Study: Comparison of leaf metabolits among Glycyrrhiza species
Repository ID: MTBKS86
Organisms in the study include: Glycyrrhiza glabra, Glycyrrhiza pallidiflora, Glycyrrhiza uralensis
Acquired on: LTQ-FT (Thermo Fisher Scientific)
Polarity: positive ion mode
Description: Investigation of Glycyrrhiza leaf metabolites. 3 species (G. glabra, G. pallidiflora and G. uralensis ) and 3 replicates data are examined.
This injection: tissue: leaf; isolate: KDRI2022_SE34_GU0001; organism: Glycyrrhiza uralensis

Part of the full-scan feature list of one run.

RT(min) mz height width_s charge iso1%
28.71 732.131 3.3e4 8 2 57
28.71 236.184 2.7e4 11 - -
28.71 356.569 2.6e4 8 2 30
28.71 613.161 2.2e4 6 - -
28.71 751.105 2.1e4 13 - -
28.71 1447.291 2.1e4 8 - -
28.71 356.580 1.7e4 11 2 53
28.71 757.122 1.6e4 12 - -
28.71 298.113 1.5e4 9 - -
28.74 735.103 4.8e4 11 1 27
28.74 396.569 4.2e4 11 2 28
28.74 449.108 3.9e4 13 1 22
28.74 730.184 2.2e4 11 - -
28.74 713.189 1.7e4 10 - -
28.80 788.299 2.5e4 11 1 37
28.80 793.254 2.1e4 10 1 40
28.83 379.039 3.1e4 78 - -
28.83 771.272 1.9e4 8 - -
28.85 271.188 2.4e4 11 - -
28.88 783.164 7.4e4 11 1 42
28.88 805.145 2.7e4 9 1 54
28.88 301.053 1.6e4 9 - -
28.88 249.206 1.5e4 32 - -
28.90 380.033 7.4e4 39 - -
28.90 379.100 4.2e4 12 1 19
28.93 374.145 5.5e4 10 - -
28.93 565.156 4.8e4 10 1 20
28.93 415.158 2.4e4 6 - -
28.95 410.202 1.8e4 6 - -
29.00 271.188 2.7e4 19 - -
29.00 581.188 2.5e4 9 - -
29.02 473.202 5.7e4 16 1 31
29.02 236.184 3.5e4 6 - -
29.02 449.108 2.0e4 18 - -
29.02 565.051 1.6e4 20 - -
29.05 410.203 8.7e4 13 1 20
29.05 415.158 8.5e4 12 1 17
29.05 393.176 7.7e4 15 1 15
29.05 975.277 2.6e4 10 1 52
29.05 496.124 2.4e4 9 - -
29.05 481.069 1.9e4 12 - -
29.05 584.144 1.9e4 9 - -
29.05 410.191 1.7e4 9 - -
29.07 393.165 1.6e4 10 - -
29.07 961.128 1.6e4 9 - -
29.09 961.191 8.5e4 10 1 48
29.09 319.045 5.4e4 12 - -
29.09 301.053 3.9e4 15 2 36
29.09 503.089 3.7e4 15 - -
29.09 481.087 3.6e4 12 1 41
29.09 740.118 3.4e4 9 2 63
29.09 983.107 3.2e4 10 1 42
29.09 503.063 2.9e4 15 1 29
29.09 481.113 2.8e4 10 1 21
29.09 983.148 2.6e4 10 1 45
29.09 895.251 2.6e4 9 - -
29.09 311.995 1.7e4 70 - -
29.12 500.072 5.9e4 12 2 52
29.12 309.999 3.7e4 7 - -
29.12 240.550 2.9e4 7 - -
29.12 535.146 2.6e4 14 - -
29.12 651.157 2.3e4 12 - -
29.14 1089.374 2.2e4 15 1 69
29.17 1177.256 5.8e4 10 1 67
29.17 1199.237 5.4e4 8 1 60
29.17 608.104 3.5e4 11 2 64
29.17 236.184 2.8e4 17 - -
29.17 1194.282 1.7e4 8 - -
29.20 697.129 8.4e4 11 1 37
29.20 545.200 2.3e4 11 - -
29.20 719.163 1.9e4 8 - -
29.22 697.179 4.7e4 11 1 35
29.22 719.109 3.5e4 10 1 23
29.22 388.571 3.2e4 10 2 39
29.22 540.245 2.9e4 10 - -
29.22 1021.247 2.0e4 11 - -
29.25 376.028 3.2e4 62 - -
29.28 610.275 1.6e4 31 - -
29.33 665.157 2.4e4 12 - -
29.38 446.166 2.1e4 6 - -
29.40 451.121 2.2e4 6 - -
29.40 311.995 1.5e4 7 - -
29.42 713.157 7.5e4 10 1 31
29.42 308.001 5.8e4 15 - -
29.42 1118.726 1.9e4 332 - -
29.45 271.188 2.8e4 24 1 17
29.45 735.140 2.6e4 11 1 36
29.45 490.229 1.6e4 10 - -
29.47 446.166 4.6e4 9 1 15
29.47 308.002 3.8e4 7 - -
29.47 451.122 2.9e4 7 1 19
29.47 473.202 2.0e4 10 - -
29.47 495.184 1.7e4 11 - -
29.52 933.253 2.4e4 11 1 46
29.54 378.031 1.6e4 17 - -
29.54 484.145 1.5e4 10 1 37
29.59 557.127 8.4e4 9 1 26
29.59 751.135 6.7e4 10 1 35
29.59 535.125 4.4e4 10 1 23
29.59 729.116 4.0e4 9 - -
29.59 236.184 3.3e4 29 - -
29.59 751.095 1.5e4 9 - -
29.61 437.145 4.8e4 6 - -
29.64 447.129 1.8e4 9 - -
29.66 459.127 4.6e4 9 - -
29.66 730.131 1.6e4 7 - -
29.68 651.127 9.2e4 11 1 34
29.68 673.139 9.0e4 10 1 35
29.68 727.173 2.0e4 9 - -
29.68 506.187 2.0e4 11 - -
29.68 673.107 1.7e4 11 - -
29.68 1094.433 1.6e4 9 - -
29.68 456.619 1.6e4 10 - -
29.71 1109.279 2.8e4 10 1 56
29.71 271.188 2.5e4 13 - -
29.71 438.148 2.3e4 7 - -
29.71 563.124 2.0e4 10 2 80
29.73 454.179 1.6e4 13 - -
29.76 890.256 3.0e4 9 1 42
29.76 275.086 2.4e4 12 - -
29.76 437.152 2.2e4 12 - -
29.76 890.291 2.2e4 10 1 55
29.76 599.198 2.0e4 10 - -
29.76 419.134 1.8e4 12 - -
29.76 1045.422 1.8e4 14 - -
29.78 895.266 8.8e4 12 1 43
29.78 459.127 7.9e4 10 1 30
29.78 873.284 6.2e4 10 1 53
29.78 892.258 4.2e4 9 2 101
29.78 1060.426 3.5e4 9 1 57
29.78 437.131 3.1e4 12 - -
29.78 454.157 3.1e4 16 1 22
29.78 895.248 1.9e4 11 - -
29.78 275.088 1.8e4 9 - -
29.78 873.232 1.7e4 10 1 45
29.78 895.211 1.7e4 10 1 48
29.78 674.156 1.6e4 10 2 58
29.78 1110.329 1.5e4 7 2 161
29.80 521.098 9.2e4 20 - -
29.80 674.188 8.8e4 10 2 63
29.80 629.243 7.9e4 11 1 28
29.80 456.118 7.2e4 14 2 47
29.80 309.998 4.0e4 29 - -
29.80 457.207 2.5e4 9 - -
29.80 957.237 2.3e4 16 1 54
29.80 1065.383 2.1e4 9 1 59
29.80 279.076 1.9e4 20 - -
29.80 475.218 1.9e4 10 - -
29.83 697.162 2.7e4 10 - -
29.83 1028.487 1.8e4 16 2 121
29.83 609.271 1.6e4 31 - -
29.85 505.120 1.6e4 19 - -
29.88 271.188 2.7e4 23 - -
29.88 395.192 1.5e4 6 - -
29.88 522.101 1.5e4 20 - -
29.90 492.208 1.9e4 11 - -
29.92 497.164 1.9e4 9 - -
29.95 672.214 1.8e4 10 - -
29.97 810.903 2.6e4 7 2 62
29.97 731.181 2.0e4 4 - -
29.99 673.139 7.2e4 9 1 25
29.99 651.127 5.7e4 10 1 35
29.99 236.184 3.3e4 8 - -
29.99 589.057 2.3e4 8 - -
29.99 350.145 2.0e4 13 - -
29.99 709.164 1.7e4 9 1 43
30.02 380.033 7.3e4 17 - -
30.02 1155.174 3.5e4 10 - -
30.02 1133.192 2.9e4 8 - -
30.02 743.168 2.3e4 10 - -
30.02 1217.249 1.8e4 6 - -
30.04 567.077 8.7e4 11 1 26
30.04 376.091 3.3e4 6 2 76
30.07 945.194 7.6e4 10 1 39
30.07 940.238 3.3e4 10 - -
30.07 1029.253 2.5e4 7 - -
30.07 659.138 2.5e4 10 - -
30.07 988.473 1.9e4 14 - -
30.09 239.063 3.3e4 15 - -
30.09 599.174 2.9e4 10 1 31
30.09 965.394 2.6e4 12 1 66
30.09 481.082 2.2e4 10 - -
30.09 713.217 1.8e4 12 - -
30.09 451.088 1.6e4 10 - -
30.11 554.148 8.9e4 8 2 45
30.11 379.090 7.9e4 11 1 24
30.11 380.032 7.9e4 5 - -
30.11 605.172 7.4e4 8 1 29
30.11 730.220 7.3e4 10 1 32
30.11 374.150 7.0e4 12 - -
30.11 735.175 6.9e4 10 1 34
30.11 308.001 6.0e4 38 - -
30.11 735.199 5.4e4 10 1 30
30.11 977.293 4.3e4 10 - -
30.11 1124.685 4.2e4 160 - -
30.11 713.196 3.4e4 8 1 30
30.11 1107.291 2.8e4 7 1 50
30.11 497.114 2.7e4 11 - -
30.11 621.180 2.6e4 11 - -
30.11 910.260 2.6e4 5 - -
30.11 972.337 2.6e4 7 - -
30.11 311.995 1.8e4 35 - -
30.11 469.354 1.6e4 38 - -
30.13 376.092 7.2e4 8 2 47
30.13 339.108 6.5e4 10 1 25
30.13 730.244 5.2e4 8 1 34
30.13 732.204 5.1e4 7 2 78
30.13 751.177 4.7e4 10 1 30
30.13 757.195 3.4e4 10 - -
30.13 1086.371 3.3e4 10 - -
30.13 378.025 3.3e4 119 - -
30.13 1091.325 2.9e4 8 1 85
30.13 1069.343 2.4e4 10 - -
30.13 587.162 1.9e4 7 - -
30.13 612.210 1.8e4 20 - -
30.13 457.169 1.8e4 10 - -
30.13 252.087 1.6e4 10 - -
30.15 848.308 1.8e4 6 - -
30.15 613.197 1.8e4 10 - -
30.18 848.357 8.0e4 9 1 37
30.18 853.313 7.3e4 7 1 44
30.18 475.218 6.5e4 7 1 26
30.18 376.028 3.9e4 27 - -
30.18 984.301 3.2e4 7 - -
30.18 681.170 3.2e4 9 - -
30.18 236.184 3.0e4 10 - -
30.18 988.974 2.1e4 13 - -
30.18 853.263 1.6e4 7 - -
30.18 610.212 1.6e4 23 - -
30.20 457.207 6.3e4 9 - -
30.20 379.039 3.4e4 80 - -
30.20 492.227 2.1e4 10 - -
30.20 989.191 1.8e4 6 - -
30.23 503.114 4.3e4 9 - -
30.23 1107.358 3.1e4 9 1 52
30.23 967.275 2.7e4 7 - -
30.23 1238.347 2.1e4 6 - -
30.23 562.164 1.8e4 6 - -
30.25 1085.374 2.8e4 6 - -
30.25 808.192 2.6e4 8 - -
30.25 1219.439 2.0e4 17 - -
30.28 303.050 5.8e4 12 - -
30.28 465.104 5.3e4 12 - -
30.28 709.200 5.1e4 11 1 48
30.28 305.578 4.7e4 7 2 35
30.28 203.717 2.2e4 9 - -
30.28 316.573 1.7e4 14 - -
30.30 633.116 9.0e4 17 1 23
30.30 935.215 7.3e4 11 2 90
30.30 305.574 7.2e4 9 2 27
30.30 305.584 6.3e4 12 2 29
30.30 305.569 4.1e4 14 2 51
30.30 1240.295 2.8e4 7 2 112
30.30 950.281 1.9e4 9 - -
30.33 630.107 2.3e4 12 2 79
30.33 249.206 1.5e4 19 - -
30.35 305.586 2.5e4 14 - -
30.35 955.236 2.4e4 12 1 47
30.35 611.202 1.9e4 8 - -
30.35 622.147 1.5e4 8 - -
30.38 345.571 7.0e4 17 2 27
30.38 633.158 3.7e4 18 - -
30.38 271.188 3.0e4 17 - -
30.40 665.264 6.3e4 11 1 23
30.40 695.115 2.5e4 14 1 34
30.43 660.309 3.5e4 11 - -
30.43 595.167 2.5e4 11 - -
30.43 625.270 2.4e4 11 - -
30.48 799.158 1.7e4 7 - -
30.51 378.025 3.0e4 14 - -
30.51 486.209 2.4e4 10 - -
30.51 469.182 2.1e4 7 - -
30.53 468.187 3.3e4 10 1 16
30.53 817.242 2.7e4 9 1 37
30.53 473.142 2.2e4 13 - -
30.53 491.164 2.0e4 9 - -
30.53 609.272 1.6e4 30 - -
30.58 503.249 5.8e4 10 1 25
30.58 543.242 4.6e4 11 1 24
30.58 309.998 3.4e4 13 - -
30.58 379.039 3.2e4 37 - -
30.58 943.273 2.2e4 9 1 34
30.58 538.286 2.0e4 11 - -
30.60 538.229 4.9e4 11 1 30
30.60 543.184 3.9e4 11 1 24
30.60 906.363 1.8e4 10 - -
30.63 503.192 4.7e4 10 1 31
30.63 433.100 3.0e4 11 - -
30.63 433.120 2.8e4 8 - -
30.63 641.172 2.4e4 11 - -
30.67 476.160 1.7e4 13 - -
30.70 308.002 3.9e4 7 - -
30.70 311.995 1.9e4 17 - -
30.74 271.188 2.8e4 29 - -
30.74 767.169 2.8e4 10 1 35
30.77 492.245 4.4e4 17 - -
30.77 447.129 3.1e4 10 1 26
30.77 429.212 2.5e4 9 - -
30.77 447.223 2.3e4 9 - -
30.77 465.234 1.8e4 11 - -
30.77 611.288 1.8e4 71 - -
30.79 799.159 3.9e4 10 1 41
30.79 535.145 3.2e4 10 - -
30.79 821.141 1.6e4 10 - -
30.82 451.124 1.8e4 12 - -
30.86 497.200 3.8e4 19 - -
30.86 457.207 1.7e4 17 - -
30.89 906.363 4.9e4 10 1 34
30.89 377.042 4.1e4 27 - -
30.89 309.998 3.9e4 26 - -
30.89 378.025 3.0e4 23 - -
30.89 911.318 2.6e4 10 1 66
30.89 311.995 1.6e4 31 - -
30.91 540.613 2.0e4 13 - -
30.93 376.028 3.4e4 105 - -
30.93 651.157 2.9e4 10 1 29
30.93 414.234 2.0e4 10 - -
30.93 419.189 1.6e4 9 - -
31.01 512.177 2.3e4 11 - -
31.05 376.035 2.2e4 33 - -
31.10 377.042 3.4e4 13 - -
31.12 455.095 5.5e4 7 1 26
31.12 378.025 3.0e4 11 - -
31.15 433.100 5.2e4 11 1 24
31.19 236.184 2.6e4 8 - -
31.19 417.103 2.2e4 13 - -
31.22 810.401 2.1e4 17 1 61
31.24 567.099 3.8e4 11 1 25
31.24 436.218 2.4e4 6 - -
31.24 589.081 1.5e4 11 - -
31.26 379.039 2.6e4 11 - -
31.31 432.187 2.7e4 9 1 20
31.33 1029.276 6.0e4 10 1 45
31.33 811.420 4.9e4 92 1 9
31.33 379.039 3.1e4 25 - -
31.33 811.922 1.9e4 24 - -
31.33 609.271 1.8e4 13 - -
31.33 437.142 1.7e4 10 - -
31.38 271.188 2.5e4 13 - -
31.41 308.001 4.9e4 7 - -
31.41 815.154 2.0e4 11 1 38
31.43 441.174 4.3e4 17 - -
31.43 436.218 3.7e4 14 - -
31.43 378.025 3.2e4 42 - -
31.43 810.402 2.4e4 27 - -
31.43 1125.688 1.7e4 119 - -
31.45 783.164 3.5e4 10 1 36
31.45 609.294 3.0e4 87 - -
31.45 810.372 2.6e4 85 - -
31.45 519.242 1.6e4 20 - -
31.55 293.557 1.8e4 12 - -
31.57 1074.383 2.5e4 19 - -
31.57 747.249 2.1e4 11 1 45
31.57 543.242 1.7e4 10 - -
31.57 665.264 1.5e4 8 - -
31.59 484.060 1.5e4 10 2 50
31.62 716.126 8.9e4 27 - -
31.62 929.142 3.6e4 23 1 62
31.62 545.202 3.3e4 11 - -
31.62 1189.364 3.0e4 8 1 52
31.62 742.293 2.7e4 11 1 67
31.62 929.231 2.4e4 11 1 50
31.64 487.069 7.3e4 30 1 20
31.64 293.055 5.5e4 18 - -
31.64 549.056 1.9e4 18 - -
31.64 619.201 1.7e4 10 - -
31.66 614.245 2.3e4 11 - -
31.73 954.192 1.7e4 25 - -
31.75 716.627 9.0e4 26 - -
31.75 680.151 2.0e4 11 - -
31.75 716.090 1.8e4 25 1 51
31.75 359.749 1.7e4 21 - -
31.77 948.676 6.7e4 15 - -
31.77 1081.247 6.0e4 15 1 60
31.77 617.149 5.0e4 19 - -
31.77 952.125 4.7e4 26 1 23
31.77 951.214 4.7e4 27 1 45
31.77 236.184 3.4e4 16 - -
31.77 449.108 2.2e4 11 - -
31.77 948.154 1.7e4 11 - -
31.77 549.109 1.7e4 16 2 53
31.77 475.575 1.6e4 25 - -
31.80 232.552 9.3e4 14 - -
31.80 232.548 5.3e4 14 - -
31.80 308.001 5.3e4 25 1 13
31.80 232.553 4.0e4 15 2 23
31.80 232.545 3.9e4 15 2 17
31.80 1393.299 3.4e4 11 1 71
31.80 929.180 2.6e4 14 - -
31.80 410.181 2.4e4 12 - -
31.80 393.155 2.1e4 11 - -
31.80 311.995 2.0e4 54 - -
31.80 232.555 1.7e4 18 - -
31.80 1013.205 1.7e4 12 - -
31.80 1181.729 1.6e4 12 - -
31.82 949.178 3.6e4 15 2 62
31.82 303.044 3.5e4 14 1 20
31.82 232.546 2.8e4 18 2 38
31.82 1180.223 2.8e4 15 2 137
31.82 232.550 2.4e4 16 2 45
